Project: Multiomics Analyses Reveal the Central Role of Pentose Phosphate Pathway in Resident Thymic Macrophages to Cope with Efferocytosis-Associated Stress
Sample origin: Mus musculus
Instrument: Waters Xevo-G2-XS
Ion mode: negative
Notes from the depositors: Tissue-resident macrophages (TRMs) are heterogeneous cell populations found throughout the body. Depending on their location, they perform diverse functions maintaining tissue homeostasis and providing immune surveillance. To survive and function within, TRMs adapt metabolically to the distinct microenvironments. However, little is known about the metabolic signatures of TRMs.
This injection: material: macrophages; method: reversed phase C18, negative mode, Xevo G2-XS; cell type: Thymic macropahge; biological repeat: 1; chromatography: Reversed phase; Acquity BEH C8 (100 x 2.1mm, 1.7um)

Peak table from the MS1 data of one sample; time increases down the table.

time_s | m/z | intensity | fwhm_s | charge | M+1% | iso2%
12 | 162.960 | 1.4e3 | 26 | - | - | -
28 | 254.919 | 1.4e3 | 27 | - | - | -
36 | 176.843 | 1.7e3 | 8 | - | - | -
40 | 191.020 | 7.6e4 | 5 | - | - | -
42 | 323.028 | 1.2e4 | 6 | - | - | -
44 | 386.033 | 3.9e4 | 5 | - | - | -
45 | 291.083 | 1.6e5 | 3 | - | - | -
52 | 612.796 | 2.3e5 | 5 | - | - | -
52 | 824.724 | 1.7e5 | 5 | - | - | -
52 | 930.687 | 1.4e5 | 5 | - | - | -
52 | 652.789 | 4.1e4 | 5 | - | - | -
53 | 400.867 | 5.1e5 | 6 | - | - | -
53 | 334.896 | 2.7e5 | 6 | - | - | -
53 | 162.961 | 2.2e5 | 7 | - | - | -
53 | 228.932 | 1.9e5 | 7 | - | - | -
53 | 440.860 | 1.7e5 | 5 | - | - | -
53 | 268.925 | 1.7e5 | 7 | - | - | -
53 | 546.824 | 1.3e5 | 5 | - | - | -
53 | 506.832 | 9.5e4 | 5 | - | - | -
53 | 480.853 | 4.8e4 | 5 | - | - | -
53 | 294.904 | 3.9e4 | 4 | - | - | -
57 | 154.062 | 7.9e3 | 7 | - | - | -
62 | 180.840 | 1.6e3 | 28 | - | - | -
62 | 95.980 | 1.4e3 | 28 | - | - | -
69 | 137.036 | 1.5e4 | 4 | - | - | -
77 | 254.919 | 1.4e3 | 25 | - | - | -
79 | 232.931 | 1.8e3 | 8 | - | - | -
80 | 194.946 | 1.5e3 | 8 | - | - | -
82 | 186.114 | 1.8e3 | 5 | - | - | -
83 | 172.960 | 8.2e3 | 60 | - | - | -
89 | 267.073 | 4.7e4 | 5 | - | - | -
89 | 135.031 | 2.3e4 | 4 | - | - | -
92 | 232.935 | 2.0e3 | 54 | - | - | -
92 | 250.947 | 1.9e3 | 55 | - | - | -
96 | 177.903 | 2.1e3 | 45 | - | - | -
102 | 194.906 | 1.6e4 | 58 | - | - | -
103 | 195.906 | 2.2e3 | 55 | - | - | -
109 | 378.133 | 3.7e3 | 5 | - | - | -
111 | 130.088 | 1.3e4 | 5 | - | - | -
112 | 180.840 | 1.5e3 | 24 | - | - | -
113 | 274.177 | 3.3e3 | 6 | - | - | -
125 | 259.118 | 3.3e3 | 4 | - | - | -
126 | 250.948 | 1.8e3 | 15 | - | - | -
127 | 550.207 | 5.7e4 | 3 | - | - | -
132 | 317.160 | 3.4e3 | 5 | - | - | -
137 | 171.102 | 5.8e3 | 5 | - | - | -
141 | 180.840 | 2.0e3 | 18 | - | - | -
142 | 154.959 | 6.0e3 | 139 | - | - | -
145 | 177.056 | 2.1e4 | 3 | - | - | -
146 | 135.971 | 2.0e3 | 9 | - | - | -
161 | 116.929 | 1.2e4 | 72 | - | - | -
162 | 194.906 | 1.9e4 | 59 | - | - | -
162 | 195.906 | 2.7e3 | 48 | - | - | -
173 | 177.903 | 1.7e3 | 10 | - | - | -
175 | 176.844 | 3.3e3 | 60 | - | - | -
175 | 149.995 | 2.2e3 | 11 | - | - | -
175 | 95.980 | 1.9e3 | 10 | - | - | -
182 | 171.139 | 1.1e5 | 5 | - | - | -
184 | 309.170 | 2.5e4 | 4 | - | - | -
191 | 180.840 | 2.6e3 | 10 | - | - | -
191 | 95.981 | 2.4e3 | 10 | - | - | -
192 | 185.154 | 2.2e4 | 4 | - | - | -
194 | 178.842 | 6.2e3 | 103 | - | - | -
198 | 159.086 | 2.6e6 | 4 | - | - | -
202 | 199.170 | 2.2e5 | 4 | - | - | -
204 | 271.226 | 4.2e3 | 10 | - | - | -
205 | 270.208 | 7.2e3 | 4 | - | - | -
205 | 269.212 | 5.8e3 | 14 | - | - | -
212 | 213.186 | 2.5e4 | 7 | - | - | -
213 | 297.243 | 6.4e3 | 6 | - | - | -
221 | 149.994 | 4.5e3 | 22 | - | - | -
222 | 227.201 | 6.7e5 | 3 | 1 | 11 | -
229 | 297.152 | 2.9e5 | 7 | 1 | 13 | -
229 | 256.235 | 7.6e3 | 8 | - | - | -
231 | 265.148 | 2.5e6 | 4 | - | - | -
233 | 253.217 | 3.5e5 | 4 | - | - | -
234 | 241.217 | 3.1e5 | 4 | - | - | -
238 | 311.168 | 8.2e5 | 7 | 1 | 14 | 3
238 | 279.232 | 1.3e5 | 4 | - | - | -
239 | 281.247 | 1.3e4 | 7 | - | - | -
242 | 135.971 | 1.0e4 | 60 | - | - | -
246 | 256.236 | 2.4e6 | 3 | - | - | -
246 | 255.359 | 4.6e5 | 3 | - | - | -
247 | 255.233 | 3.2e6 | 6 | - | - | -
248 | 325.184 | 8.8e5 | 8 | 1 | 14 | 3
248 | 332.269 | 1.4e4 | 12 | - | - | -
254 | 281.249 | 6.5e5 | 4 | 1 | 14 | -
258 | 339.199 | 6.5e5 | 5 | 1 | 15 | -
261 | 269.248 | 2.9e5 | 5 | - | - | -
271 | 146.966 | 1.5e4 | 38 | - | - | -
274 | 284.267 | 2.1e6 | 4 | 1 | 9 | -
275 | 283.264 | 4.0e6 | 6 | - | - | -
294 | 297.279 | 2.7e4 | 9 | - | - | -
301 | 94.981 | 9.2e4 | 33 | - | - | -
301 | 377.272 | 3.4e4 | 17 | - | - | -
301 | 313.256 | 1.3e4 | 13 | - | - | -
302 | 331.267 | 9.5e5 | 30 | 1 | 19 | 5
305 | 149.995 | 2.5e4 | 18 | - | - | -
307 | 205.160 | 2.7e6 | 3 | - | - | -
308 | 616.471 | 3.7e4 | 10 | - | - | -
